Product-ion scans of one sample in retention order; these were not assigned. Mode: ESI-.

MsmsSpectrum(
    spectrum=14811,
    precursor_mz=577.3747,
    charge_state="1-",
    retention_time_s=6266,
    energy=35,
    data={175.0838: 4, 325.1119: 1, 417.4164: 10, 471.3461: 2, 472.5055: 2, 485.4583: 36, 486.5143: 45, 493.4706: 1, 503.4481: 65, 504.4672: 100, 533.5873: 1, 535.4814: 4, 542.4153: 2, 560.9407: 2, 561.5689: 6, 563.4785: 5}
)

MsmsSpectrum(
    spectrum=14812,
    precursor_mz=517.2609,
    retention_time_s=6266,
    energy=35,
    data={318.1765: 2, 335.2067: 1, 347.2176: 2, 357.3326: 2, 363.3937: 3, 365.1619: 4, 404.7603: 2, 457.5040: 2, 463.4024: 100, 471.3224: 1, 473.5182: 12, 475.4487: 3, 476.3638: 1, 485.4618: 2, 489.5792: 2, 499.3196: 6, 501.4949: 8, 502.5832: 2}
)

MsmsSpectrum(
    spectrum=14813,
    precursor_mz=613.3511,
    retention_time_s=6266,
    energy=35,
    data={299.2034: 8, 375.4433: 11, 389.2162: 8, 479.4722: 10, 484.4320: 9, 505.0699: 12, 525.4582: 15, 529.2534: 10, 533.2899: 32, 550.4077: 19, 551.4146: 42, 559.6907: 10, 569.4768: 28, 570.3349: 60, 583.3282: 7, 594.3377: 15, 595.4772: 100, 607.0629: 22}
)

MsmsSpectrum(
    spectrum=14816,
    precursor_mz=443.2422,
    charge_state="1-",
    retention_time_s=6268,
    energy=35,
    data={174.9882: 8, 243.1375: 17, 245.1559: 10, 317.3861: 17, 339.2377: 33, 353.2141: 34, 355.2289: 16, 369.3799: 12, 379.3725: 9, 387.2674: 43, 398.3266: 43, 399.3169: 29, 401.3844: 20, 407.4276: 87, 413.1414: 11, 416.5130: 14, 424.1288: 15, 425.3990: 100}
)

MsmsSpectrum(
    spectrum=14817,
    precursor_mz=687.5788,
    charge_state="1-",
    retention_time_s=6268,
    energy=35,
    data={256.2354: 2, 279.2166: 3, 280.2953: 3, 281.1784: 4, 391.3508: 1, 423.4310: 1, 429.9357: 1, 458.9211: 1, 483.2861: 1, 641.7305: 100, 643.3240: 3, 644.2151: 3, 651.2662: 2, 669.5903: 2, 671.4429: 2}
)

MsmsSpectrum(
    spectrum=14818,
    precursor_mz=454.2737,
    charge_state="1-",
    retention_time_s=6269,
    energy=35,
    data={301.1838: 9, 302.2274: 3, 407.3376: 19, 408.3157: 100, 435.2916: 4, 435.9951: 5}
)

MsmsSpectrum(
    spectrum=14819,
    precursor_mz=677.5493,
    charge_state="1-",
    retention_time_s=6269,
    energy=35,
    data={285.3216: 21, 339.1066: 26, 381.3167: 39, 455.7972: 24, 491.5406: 19, 532.6422: 17, 563.7011: 24, 590.4209: 21, 593.5901: 27, 617.0705: 35, 617.7408: 20, 620.7274: 28, 625.1276: 48, 633.3262: 57, 635.2396: 93, 647.6905: 22, 660.8264: 100, 661.7020: 69}
)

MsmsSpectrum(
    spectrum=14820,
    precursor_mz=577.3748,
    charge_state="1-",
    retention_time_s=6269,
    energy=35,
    data={174.8787: 4, 176.1146: 2, 325.0929: 7, 327.3812: 2, 417.4133: 10, 436.4612: 2, 485.4981: 33, 486.4877: 39, 494.0546: 4, 501.4427: 2, 503.4976: 63, 504.5215: 100, 522.4156: 3, 524.3966: 4, 535.3735: 10, 542.4295: 3, 561.4583: 14, 563.4704: 7}
)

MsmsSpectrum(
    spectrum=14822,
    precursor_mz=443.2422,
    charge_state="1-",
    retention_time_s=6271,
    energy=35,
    data={183.1733: 20, 259.7395: 21, 325.3318: 25, 344.3117: 18, 353.3522: 41, 355.3923: 25, 357.1413: 18, 369.4005: 23, 380.4550: 21, 381.8648: 24, 383.3705: 27, 387.4094: 48, 389.3675: 22, 397.6654: 27, 398.7878: 25, 407.4043: 100, 413.2026: 20, 425.3098: 90}
)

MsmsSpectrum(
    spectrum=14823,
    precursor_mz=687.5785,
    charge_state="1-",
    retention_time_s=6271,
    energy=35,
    data={255.2271: 2, 279.3089: 4, 280.3338: 3, 424.2665: 2, 628.2119: 1, 641.7608: 100, 643.3270: 2, 651.2886: 2, 669.4788: 2}
)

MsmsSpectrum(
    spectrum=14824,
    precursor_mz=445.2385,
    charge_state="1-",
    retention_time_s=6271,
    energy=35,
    data={231.2603: 2, 335.3206: 3, 353.1995: 2, 355.3868: 2, 361.1425: 2, 369.4395: 3, 372.3490: 2, 381.0605: 100, 383.8518: 2, 385.3524: 2, 388.3109: 2, 399.9757: 4, 406.6999: 4, 409.4420: 19, 413.3814: 4, 427.2756: 10, 439.3306: 4, 443.4126: 3}
)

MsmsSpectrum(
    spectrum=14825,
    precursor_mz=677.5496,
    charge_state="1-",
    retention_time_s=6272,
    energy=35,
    data={296.9845: 12, 381.1763: 38, 417.0135: 12, 472.4380: 33, 487.5429: 17, 578.9677: 14, 589.5864: 24, 611.3026: 19, 617.1995: 16, 618.1316: 22, 625.3715: 36, 632.5921: 26, 635.5338: 100, 641.4245: 71, 643.1127: 30, 647.5250: 13, 661.4517: 93, 662.3708: 19}
)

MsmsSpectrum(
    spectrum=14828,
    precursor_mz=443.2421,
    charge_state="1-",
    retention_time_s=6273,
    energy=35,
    data={231.1855: 10, 282.9976: 14, 346.0798: 12, 353.3036: 46, 357.2733: 15, 362.4176: 11, 368.7918: 30, 385.1288: 13, 387.4188: 31, 389.6842: 10, 396.0699: 12, 397.1549: 11, 399.3753: 61, 407.4634: 100, 411.3985: 17, 413.0875: 20, 415.5111: 10, 425.3625: 57}
)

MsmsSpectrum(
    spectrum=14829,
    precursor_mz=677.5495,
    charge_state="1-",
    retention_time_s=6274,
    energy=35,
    data={309.2040: 10, 472.4922: 11, 521.5249: 10, 551.9625: 13, 575.5783: 23, 593.1768: 44, 609.2171: 12, 613.0824: 37, 615.6384: 38, 616.8947: 10, 617.6830: 11, 631.4001: 36, 633.5441: 70, 639.0591: 15, 641.5759: 41, 659.5498: 100, 660.7211: 16, 661.6019: 15}
)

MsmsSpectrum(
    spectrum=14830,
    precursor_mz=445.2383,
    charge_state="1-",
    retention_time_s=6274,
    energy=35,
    data={217.9546: 3, 245.0599: 3, 259.2198: 4, 333.2581: 3, 335.3902: 3, 341.0505: 6, 355.4365: 3, 365.4060: 3, 381.0807: 100, 399.2094: 7, 401.1009: 23, 407.4146: 14, 409.1667: 16, 413.4588: 5, 416.3777: 8, 417.2451: 4, 427.4792: 10, 429.3837: 4}
)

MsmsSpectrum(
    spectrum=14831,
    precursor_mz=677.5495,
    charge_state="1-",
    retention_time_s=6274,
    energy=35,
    data={447.5203: 36, 463.1837: 30, 472.3753: 100, 495.6968: 22, 549.8577: 47, 559.6406: 27, 598.1176: 26, 603.5446: 20, 604.3568: 27, 633.3838: 47, 634.0358: 35, 635.4404: 68, 642.6921: 35, 643.4388: 50, 647.8589: 22, 651.6569: 44, 660.7480: 22, 661.5325: 83}
)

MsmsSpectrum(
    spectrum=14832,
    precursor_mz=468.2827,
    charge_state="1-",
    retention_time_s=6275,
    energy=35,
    data={222.9973: 4, 341.3453: 3, 379.7987: 4, 385.4354: 3, 395.7164: 4, 398.7995: 3, 406.6662: 3, 407.4752: 5, 410.1977: 4, 423.7824: 4, 424.4933: 3, 425.5108: 18, 426.3820: 100, 427.4823: 3, 433.4225: 5, 451.4380: 28, 452.4141: 21, 453.3983: 3}
)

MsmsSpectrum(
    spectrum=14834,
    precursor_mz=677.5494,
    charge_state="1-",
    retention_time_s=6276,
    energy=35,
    data={424.0358: 14, 489.4696: 43, 547.0839: 21, 559.8850: 19, 561.7682: 21, 585.3624: 16, 592.9287: 39, 609.1646: 23, 613.1918: 64, 615.4404: 42, 616.0871: 23, 617.2930: 45, 621.6447: 15, 623.2844: 24, 631.3771: 75, 633.3976: 38, 641.6232: 75, 659.6437: 100}
)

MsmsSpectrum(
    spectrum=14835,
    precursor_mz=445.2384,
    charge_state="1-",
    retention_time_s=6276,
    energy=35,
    data={134.9328: 3, 181.1975: 2, 273.7186: 2, 311.3451: 3, 353.3568: 10, 373.3972: 4, 377.2466: 3, 381.1480: 100, 387.6877: 2, 389.3000: 4, 390.2416: 4, 391.4059: 3, 400.9253: 14, 401.7949: 4, 407.4557: 9, 409.2158: 7, 413.4047: 5, 427.4922: 7}
)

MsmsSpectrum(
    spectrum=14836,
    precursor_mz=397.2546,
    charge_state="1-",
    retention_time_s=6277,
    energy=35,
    data={193.1482: 6, 194.7971: 3, 259.0636: 4, 293.0430: 4, 311.2156: 3, 313.0648: 10, 315.3192: 3, 325.3538: 100, 343.3782: 57, 349.2711: 5, 351.4160: 62, 352.7773: 15, 353.4224: 9, 359.1603: 3, 361.1257: 4, 367.8135: 4, 377.1856: 3, 379.2296: 33}
)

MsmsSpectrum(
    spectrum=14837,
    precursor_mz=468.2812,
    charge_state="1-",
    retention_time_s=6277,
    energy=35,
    data={273.2374: 2, 369.7962: 2, 385.8481: 8, 397.4316: 4, 405.2816: 2, 408.4046: 3, 409.4771: 2, 411.4185: 4, 423.3441: 2, 425.4978: 7, 426.3317: 100, 434.7078: 2, 436.0252: 2, 441.4483: 2, 451.4247: 18, 452.3979: 17, 454.9547: 7, 455.8510: 9}
)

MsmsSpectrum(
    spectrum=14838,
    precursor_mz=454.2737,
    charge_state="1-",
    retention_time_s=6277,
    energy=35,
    data={250.9471: 1, 301.2890: 5, 302.2478: 4, 391.4618: 1, 407.4091: 22, 408.4275: 100, 435.5236: 3, 436.2610: 4}
)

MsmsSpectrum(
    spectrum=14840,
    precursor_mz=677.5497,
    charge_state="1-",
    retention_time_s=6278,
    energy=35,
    data={387.4044: 24, 465.2746: 20, 481.1562: 35, 503.6873: 30, 577.4102: 36, 591.8748: 18, 603.6055: 22, 609.1343: 25, 615.7061: 62, 617.7039: 32, 622.6656: 22, 631.7880: 37, 633.5515: 100, 634.6163: 46, 640.9763: 29, 641.7515: 72, 659.4932: 81, 660.3464: 24}
)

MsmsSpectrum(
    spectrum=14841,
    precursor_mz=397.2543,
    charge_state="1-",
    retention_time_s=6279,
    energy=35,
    data={227.2223: 3, 279.1409: 9, 281.1312: 4, 297.3536: 7, 309.3272: 6, 313.3669: 18, 325.3982: 97, 329.4088: 12, 337.3007: 12, 343.3856: 100, 351.4117: 35, 353.3790: 25, 359.0524: 11, 361.2196: 30, 369.1183: 13, 377.2600: 6, 378.3626: 9, 379.4145: 17}
)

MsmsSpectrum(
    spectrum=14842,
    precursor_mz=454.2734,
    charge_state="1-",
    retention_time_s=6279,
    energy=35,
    data={301.2043: 4, 302.2476: 3, 407.3502: 9, 408.3497: 100, 435.4325: 2, 436.2229: 3}
)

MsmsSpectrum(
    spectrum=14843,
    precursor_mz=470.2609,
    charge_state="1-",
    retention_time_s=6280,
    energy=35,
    data={191.8737: 2, 257.1302: 2, 273.1185: 5, 395.6902: 8, 401.1825: 2, 411.3768: 2, 426.2579: 100, 434.4259: 2, 436.3518: 3, 441.0719: 2, 442.3560: 3, 446.0724: 1, 451.3658: 15, 452.3464: 17, 453.4120: 3, 455.4962: 2}
)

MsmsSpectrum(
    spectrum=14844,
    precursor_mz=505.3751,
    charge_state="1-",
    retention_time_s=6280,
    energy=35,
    data={167.2006: 1, 181.0132: 2, 252.0855: 2, 277.3118: 1, 287.1732: 2, 310.2748: 1, 368.3854: 1, 432.9955: 2, 437.4348: 1, 441.3628: 2, 447.2198: 2, 449.2377: 2, 459.4184: 100, 461.5084: 15, 463.3053: 2, 467.7935: 2, 487.2451: 10, 489.4066: 3}
)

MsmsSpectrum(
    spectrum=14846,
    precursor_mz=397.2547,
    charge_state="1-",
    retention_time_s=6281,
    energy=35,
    data={130.8463: 8, 186.9530: 5, 204.9697: 11, 243.8618: 7, 299.0903: 8, 313.1849: 7, 323.3028: 16, 325.2880: 100, 327.2419: 9, 329.4104: 15, 339.3958: 19, 340.3261: 8, 351.4259: 46, 353.2784: 14, 361.1883: 24, 369.2675: 14, 377.2190: 8, 379.3609: 42}
)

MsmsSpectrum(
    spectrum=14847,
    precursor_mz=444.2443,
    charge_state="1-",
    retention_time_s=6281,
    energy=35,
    data={235.2897: 7, 269.1234: 7, 291.2015: 15, 329.9549: 12, 358.2905: 6, 364.3061: 19, 375.1356: 26, 387.4368: 45, 389.4814: 22, 397.3189: 6, 398.2426: 44, 400.4337: 25, 408.3511: 18, 416.0958: 9, 417.0433: 6, 425.4863: 100, 426.3802: 17, 437.4777: 16}
)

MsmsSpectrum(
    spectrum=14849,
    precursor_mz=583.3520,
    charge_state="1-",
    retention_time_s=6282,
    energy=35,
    data={285.1635: 29, 317.0759: 31, 344.0879: 29, 365.2499: 24, 462.0925: 31, 495.5399: 31, 505.7650: 38, 521.3416: 72, 527.0806: 44, 529.9036: 61, 531.4319: 35, 536.5901: 33, 537.2416: 96, 538.6329: 39, 539.2739: 36, 547.6776: 37, 564.5199: 60, 565.5908: 100}
)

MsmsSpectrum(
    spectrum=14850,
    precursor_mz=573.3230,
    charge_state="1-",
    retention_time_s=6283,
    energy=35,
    data={284.2457: 1, 302.1531: 1, 489.4745: 2, 500.4146: 1, 513.6251: 1, 520.4531: 100, 521.1227: 1, 538.2982: 1, 555.4357: 2, 556.4946: 5}
)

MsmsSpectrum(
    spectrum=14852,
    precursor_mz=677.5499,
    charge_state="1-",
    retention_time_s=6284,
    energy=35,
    data={366.2100: 37, 498.7543: 44, 577.7244: 23, 588.0134: 25, 592.6609: 49, 594.2297: 21, 597.0780: 38, 615.7849: 20, 616.7983: 36, 624.6541: 20, 632.3051: 66, 634.2639: 23, 635.0535: 33, 642.3389: 74, 651.2418: 20, 659.9350: 100, 660.7099: 70, 673.4044: 25}
)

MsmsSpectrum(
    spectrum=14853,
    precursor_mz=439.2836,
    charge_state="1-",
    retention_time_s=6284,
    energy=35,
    data={173.0792: 12, 233.2117: 8, 253.1662: 9, 288.1844: 7, 368.8600: 14, 382.2462: 12, 383.4196: 11, 394.3310: 8, 395.2855: 37, 396.6817: 37, 397.3283: 28, 398.3186: 7, 400.4696: 10, 403.3499: 47, 405.1992: 22, 405.9193: 9, 420.7867: 10, 423.0705: 100}
)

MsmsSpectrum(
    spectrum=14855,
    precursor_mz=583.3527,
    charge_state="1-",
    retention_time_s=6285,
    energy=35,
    data={310.2219: 21, 385.3098: 25, 397.2597: 35, 408.1771: 20, 463.3129: 23, 471.3731: 28, 492.8448: 22, 499.4197: 24, 509.4531: 57, 515.5294: 25, 521.4363: 29, 529.4537: 24, 539.4820: 45, 544.9247: 21, 547.1037: 25, 565.6218: 100, 567.4512: 23, 581.2156: 18}
)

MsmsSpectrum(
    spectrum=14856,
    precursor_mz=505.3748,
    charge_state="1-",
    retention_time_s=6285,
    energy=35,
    data={173.9916: 1, 253.1177: 1, 279.2478: 2, 316.3606: 1, 389.3403: 1, 392.1418: 1, 415.4919: 1, 427.3217: 2, 436.8572: 3, 447.2815: 3, 451.1884: 3, 459.4499: 100, 461.0962: 8, 462.0522: 1, 469.2982: 2, 477.3766: 4, 486.4890: 2, 487.3287: 6}
)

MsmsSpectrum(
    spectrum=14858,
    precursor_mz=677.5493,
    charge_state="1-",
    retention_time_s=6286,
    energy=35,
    data={425.0989: 18, 522.3320: 22, 527.4340: 39, 558.5577: 15, 561.7488: 12, 574.2477: 13, 575.7443: 34, 594.0718: 35, 615.4469: 66, 616.5637: 43, 619.9111: 12, 624.4930: 44, 632.1942: 69, 633.9877: 34, 642.4657: 16, 659.6100: 100, 660.6589: 38, 661.9014: 22}
)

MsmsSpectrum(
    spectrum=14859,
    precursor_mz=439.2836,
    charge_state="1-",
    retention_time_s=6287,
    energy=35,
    data={161.9253: 30, 178.0679: 37, 310.9872: 29, 321.1279: 13, 329.3976: 24, 345.3377: 12, 367.3411: 13, 369.3715: 19, 373.1120: 23, 378.3831: 21, 385.3195: 19, 395.3235: 100, 396.6903: 45, 403.2552: 23, 405.2943: 47, 411.2497: 12, 422.8653: 38, 423.5097: 98}
)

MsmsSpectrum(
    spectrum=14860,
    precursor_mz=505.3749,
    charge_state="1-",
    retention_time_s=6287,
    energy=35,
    data={166.9548: 8, 243.1967: 10, 357.9275: 8, 367.0101: 18, 372.9242: 7, 377.4335: 8, 421.5002: 8, 425.3061: 8, 430.9886: 14, 443.2082: 12, 445.2765: 17, 449.4315: 10, 461.3347: 100, 463.8415: 9, 466.9713: 8, 469.3655: 22, 487.3734: 63, 488.2830: 35}
)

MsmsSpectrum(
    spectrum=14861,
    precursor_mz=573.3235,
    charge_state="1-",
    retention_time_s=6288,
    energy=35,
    data={269.3118: 2, 335.0424: 1, 336.2969: 2, 425.2784: 1, 490.5635: 2, 504.3845: 1, 513.4886: 1, 515.6601: 1, 519.5195: 100, 520.7001: 14, 521.5517: 62, 525.2176: 2, 531.6234: 2, 538.9239: 5, 543.3876: 2, 556.5464: 4, 557.5720: 2}
)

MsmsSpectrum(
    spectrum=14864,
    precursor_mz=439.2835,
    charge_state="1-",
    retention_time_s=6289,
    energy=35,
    data={165.0109: 8, 217.1670: 9, 219.0041: 10, 275.0103: 12, 351.3544: 8, 367.2816: 21, 369.3845: 21, 379.4225: 35, 380.9923: 11, 382.8998: 23, 385.2071: 8, 387.3260: 11, 395.3873: 20, 397.3047: 100, 405.2257: 14, 413.8946: 12, 422.8972: 55, 427.7440: 8}
)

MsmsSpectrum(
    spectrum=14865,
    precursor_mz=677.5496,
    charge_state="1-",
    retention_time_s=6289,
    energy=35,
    data={528.2838: 17, 548.7970: 13, 563.5079: 58, 580.0379: 21, 586.1194: 12, 597.4477: 26, 607.4105: 19, 610.5396: 15, 615.8468: 36, 616.7885: 24, 624.2845: 14, 631.9879: 100, 634.6465: 37, 635.2772: 13, 640.1205: 28, 659.7322: 62, 660.6623: 36, 661.6027: 32}
)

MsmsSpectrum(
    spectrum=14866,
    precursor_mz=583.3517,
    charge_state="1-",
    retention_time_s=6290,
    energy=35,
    data={272.0202: 23, 284.2798: 42, 305.1463: 23, 497.2453: 25, 499.4192: 57, 505.9377: 47, 519.4356: 36, 520.7093: 48, 523.7029: 44, 537.2866: 56, 538.8473: 41, 539.5630: 39, 547.5287: 63, 551.5832: 31, 563.2068: 34, 564.7018: 33, 565.6531: 100, 567.4707: 57}
)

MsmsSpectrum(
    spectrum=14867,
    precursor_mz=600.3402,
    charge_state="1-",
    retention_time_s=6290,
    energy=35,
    data={475.5285: 8, 482.8940: 5, 520.1625: 6, 527.6270: 13, 533.7939: 7, 537.5565: 12, 542.1377: 8, 544.5126: 5, 555.8323: 20, 556.6730: 8, 557.6609: 8, 564.2632: 28, 572.2737: 7, 581.5018: 100, 582.4474: 60, 583.2181: 4, 583.9753: 6, 585.3799: 17}
)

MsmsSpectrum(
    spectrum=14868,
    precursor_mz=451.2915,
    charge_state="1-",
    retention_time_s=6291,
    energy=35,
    data={323.3388: 1, 367.1429: 3, 391.2572: 3, 405.4387: 100, 406.3914: 2, 407.4027: 6, 413.3178: 3, 415.1485: 5, 433.5110: 8}
)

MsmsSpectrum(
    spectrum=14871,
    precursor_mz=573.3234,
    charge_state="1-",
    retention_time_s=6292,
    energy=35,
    data={487.3383: 2, 491.0657: 2, 515.5628: 3, 519.4761: 100, 521.4357: 62, 531.5869: 2, 533.1130: 1, 538.9791: 3, 547.4741: 1, 556.9333: 4, 557.7177: 2}
)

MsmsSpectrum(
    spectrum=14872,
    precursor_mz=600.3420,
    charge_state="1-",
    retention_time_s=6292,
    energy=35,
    data={208.2331: 9, 378.2151: 5, 485.1338: 6, 506.5815: 5, 516.7074: 18, 522.6190: 5, 523.5667: 8, 528.5684: 20, 539.2650: 8, 554.3098: 8, 555.2656: 6, 556.4362: 20, 557.3643: 17, 564.3017: 100, 581.3699: 36, 582.4241: 46, 584.5512: 21, 585.5035: 31}
)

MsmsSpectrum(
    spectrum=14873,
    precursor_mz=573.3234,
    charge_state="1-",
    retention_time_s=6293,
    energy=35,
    data={417.2102: 1, 519.2063: 6, 520.5235: 100, 530.5777: 3, 555.7624: 1, 556.9843: 2, 565.5385: 2}
)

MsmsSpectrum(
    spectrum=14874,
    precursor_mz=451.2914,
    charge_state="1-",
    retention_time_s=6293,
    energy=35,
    data={336.2615: 1, 405.4578: 100, 413.2993: 3, 415.2359: 4, 433.2962: 13}
)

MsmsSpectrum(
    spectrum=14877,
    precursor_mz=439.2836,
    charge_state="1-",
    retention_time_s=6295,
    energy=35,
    data={277.2177: 5, 325.3360: 7, 337.4193: 5, 355.2726: 22, 365.0553: 14, 367.4530: 19, 371.1755: 17, 377.4446: 27, 381.3286: 11, 382.3197: 10, 393.3866: 70, 395.3401: 67, 399.4021: 10, 401.0496: 23, 403.4168: 20, 407.3397: 17, 409.2860: 8, 421.4402: 100}
)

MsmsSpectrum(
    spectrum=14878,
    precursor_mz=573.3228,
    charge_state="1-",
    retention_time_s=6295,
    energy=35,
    data={519.4601: 100, 529.2032: 2, 555.5344: 3}
)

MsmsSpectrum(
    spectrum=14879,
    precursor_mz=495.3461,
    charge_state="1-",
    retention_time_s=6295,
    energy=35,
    data={218.0100: 3, 233.2267: 2, 241.0342: 3, 243.0197: 4, 391.2321: 1, 411.0135: 2, 419.3346: 2, 431.1036: 100, 443.3124: 1, 449.5116: 3, 451.4606: 3, 452.4473: 1, 460.3888: 2, 462.3495: 1, 476.4258: 16, 477.3459: 36, 478.3193: 7, 479.4027: 5}
)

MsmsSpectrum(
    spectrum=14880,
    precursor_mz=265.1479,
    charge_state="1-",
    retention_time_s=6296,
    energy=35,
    data={96.9156: 100, 181.0235: 1, 247.1423: 2}
)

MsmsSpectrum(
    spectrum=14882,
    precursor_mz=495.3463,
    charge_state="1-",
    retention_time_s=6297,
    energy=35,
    data={306.2671: 1, 383.7371: 2, 385.6797: 1, 393.1188: 2, 410.3765: 2, 421.3613: 3, 424.9160: 1, 431.1314: 100, 433.4215: 2, 444.4542: 1, 449.2115: 2, 450.7415: 3, 458.4276: 1, 476.7685: 5, 478.3882: 5, 479.2717: 6, 480.1834: 8, 493.1715: 2}
)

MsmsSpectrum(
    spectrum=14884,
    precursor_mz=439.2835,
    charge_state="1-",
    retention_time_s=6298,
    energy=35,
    data={255.2999: 10, 295.1223: 6, 299.1510: 7, 309.3765: 8, 311.1967: 9, 332.1364: 11, 355.3806: 9, 377.6697: 23, 379.3617: 9, 389.7868: 10, 393.3750: 100, 395.3961: 67, 401.1512: 10, 403.3787: 37, 407.1734: 6, 420.2333: 30, 421.3246: 59, 434.8629: 7}
)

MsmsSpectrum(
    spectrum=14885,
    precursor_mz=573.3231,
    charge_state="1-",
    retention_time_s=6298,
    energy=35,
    data={499.2823: 2, 519.4527: 100, 555.4142: 3}
)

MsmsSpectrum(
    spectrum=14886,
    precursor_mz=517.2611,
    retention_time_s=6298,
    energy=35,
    data={292.8348: 2, 403.0939: 2, 411.2070: 1, 418.9410: 2, 427.4922: 2, 451.3688: 1, 455.1600: 4, 463.4402: 100, 473.3431: 5, 475.4081: 4, 499.5961: 5, 500.4490: 1, 501.5045: 8, 515.6176: 1}
)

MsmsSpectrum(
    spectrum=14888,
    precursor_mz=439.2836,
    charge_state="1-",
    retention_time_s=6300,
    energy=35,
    data={271.9794: 8, 339.3055: 8, 349.7834: 7, 355.2549: 18, 365.3453: 7, 366.1810: 18, 371.0718: 18, 377.1673: 18, 381.3606: 15, 393.4400: 29, 395.4669: 30, 396.4623: 15, 401.2937: 12, 403.3015: 13, 410.1722: 10, 413.1106: 12, 420.4412: 13, 421.3228: 100}
)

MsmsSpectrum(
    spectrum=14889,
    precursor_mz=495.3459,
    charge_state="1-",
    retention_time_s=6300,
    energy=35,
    data={240.8359: 3, 242.8301: 2, 312.2330: 2, 378.1226: 2, 391.3155: 3, 395.2828: 2, 397.4378: 2, 419.0652: 1, 431.0507: 100, 437.4336: 4, 451.1153: 7, 459.2088: 2, 466.4349: 2, 476.3270: 7, 477.4333: 37, 478.3388: 9, 479.3451: 10, 480.3752: 5}
)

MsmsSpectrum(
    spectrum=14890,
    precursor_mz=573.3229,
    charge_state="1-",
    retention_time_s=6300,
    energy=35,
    data={481.2525: 1, 499.5369: 1, 519.5513: 100, 529.2476: 1, 537.0833: 1, 555.4011: 3}
)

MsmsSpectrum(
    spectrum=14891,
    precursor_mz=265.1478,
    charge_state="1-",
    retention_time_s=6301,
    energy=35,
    data={96.8728: 100, 221.0996: 2}
)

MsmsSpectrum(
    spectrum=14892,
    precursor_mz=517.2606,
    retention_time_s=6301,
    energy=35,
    data={373.0800: 1, 389.2452: 1, 412.3391: 1, 441.9683: 1, 461.4041: 5, 463.3892: 100, 467.7874: 1, 473.2971: 6, 474.3920: 2, 475.2912: 7, 479.4207: 2, 499.5242: 9, 501.3517: 6, 502.2819: 2}
)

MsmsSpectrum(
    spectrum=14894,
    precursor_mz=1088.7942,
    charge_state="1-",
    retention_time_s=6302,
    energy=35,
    data={713.6180: 4, 758.7898: 19, 759.7827: 8, 955.0454: 7, 1042.4583: 44, 1043.6276: 100}
)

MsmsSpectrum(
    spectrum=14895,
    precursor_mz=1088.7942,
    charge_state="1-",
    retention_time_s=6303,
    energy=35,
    data={713.6312: 32, 714.2936: 39, 758.5698: 24, 759.4358: 17, 760.6188: 44, 1043.9602: 100, 1044.7300: 79}
)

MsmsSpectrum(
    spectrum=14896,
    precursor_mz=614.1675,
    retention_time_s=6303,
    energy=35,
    data={540.0906: 100, 568.1455: 94, 569.9155: 46, 596.2098: 23}
)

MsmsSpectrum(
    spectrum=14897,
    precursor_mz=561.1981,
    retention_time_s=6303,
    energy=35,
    data={443.3270: 49, 487.3523: 100, 515.3680: 75, 516.3868: 95, 517.4907: 31, 525.3731: 43}
)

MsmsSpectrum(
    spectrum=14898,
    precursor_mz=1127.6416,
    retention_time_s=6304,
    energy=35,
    data={925.1372: 86, 1063.1770: 100, 1084.1008: 79}
)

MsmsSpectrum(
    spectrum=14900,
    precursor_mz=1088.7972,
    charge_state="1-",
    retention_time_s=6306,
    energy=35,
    data={758.6342: 21, 759.7511: 100, 777.4498: 9, 1001.6533: 51, 1042.6718: 57, 1043.7546: 58}
)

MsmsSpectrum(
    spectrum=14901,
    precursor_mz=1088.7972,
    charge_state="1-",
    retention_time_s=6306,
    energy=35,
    data={712.5826: 3, 714.7902: 26, 758.7097: 10, 760.4701: 35, 1007.1653: 11, 1043.4625: 6, 1044.7479: 100, 1047.2086: 7, 1068.4340: 29}
)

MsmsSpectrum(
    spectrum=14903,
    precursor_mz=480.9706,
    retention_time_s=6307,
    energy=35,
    data={168.9167: 22, 189.0651: 3, 218.8390: 11, 281.1773: 12, 282.0904: 6, 334.9136: 64, 336.8564: 22, 367.2499: 6, 407.0097: 12, 422.7499: 5, 434.9841: 18, 436.8725: 100, 437.7941: 15, 439.0252: 3, 459.1046: 10, 460.1260: 4, 462.2751: 9, 463.3940: 6}
)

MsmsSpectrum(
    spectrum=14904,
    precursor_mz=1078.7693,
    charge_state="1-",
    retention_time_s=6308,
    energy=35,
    data={516.8278: 47, 722.0350: 7, 749.8509: 38, 788.7076: 15, 808.9662: 10, 861.0491: 13, 862.4706: 72, 931.8632: 27, 933.9888: 100, 935.0835: 71, 935.9894: 10, 990.8713: 30, 993.5333: 6, 1006.7893: 7, 1008.4666: 5, 1015.7188: 27, 1037.1472: 24, 1062.4303: 17}
)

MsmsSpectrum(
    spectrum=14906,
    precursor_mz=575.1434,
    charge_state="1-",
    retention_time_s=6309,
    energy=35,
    data={429.2000: 1, 457.2956: 4, 475.1825: 1, 487.0246: 3, 500.5349: 1, 501.1640: 16, 519.0309: 4, 531.1380: 100, 531.8150: 1}
)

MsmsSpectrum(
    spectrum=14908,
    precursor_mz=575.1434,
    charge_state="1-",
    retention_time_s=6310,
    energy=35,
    data={457.2195: 3, 458.3249: 2, 475.4107: 1, 486.7366: 5, 487.9902: 3, 501.2965: 15, 502.2361: 21, 503.0825: 3, 516.2967: 1, 518.9704: 2, 519.6287: 1, 520.2769: 2, 529.7276: 3, 531.2681: 82, 532.2217: 100, 533.4948: 1, 553.3281: 2, 554.9120: 2}
)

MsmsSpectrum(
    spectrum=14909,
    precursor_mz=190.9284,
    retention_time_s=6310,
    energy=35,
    data={146.8359: 100}
)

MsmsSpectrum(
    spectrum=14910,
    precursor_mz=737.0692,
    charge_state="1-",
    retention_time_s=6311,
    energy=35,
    data={546.7464: 3, 547.4460: 5, 591.1396: 100, 630.5504: 3, 646.8726: 47, 647.8824: 3, 648.5786: 6, 660.8616: 6, 662.6993: 5, 663.7029: 15, 674.9145: 6, 680.4460: 6, 690.9396: 16, 691.7720: 5, 692.6375: 6, 697.8461: 3, 713.8081: 9, 714.4280: 3}
)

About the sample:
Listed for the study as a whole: Petroselinum crispum, blank sample
MS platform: LTQ-FT (Thermo Fisher Scientific)
Run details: tissue: root; organism: Petroselinum crispum; cultivar: Paramount
Data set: LC-MS analysis of parsley
Accession: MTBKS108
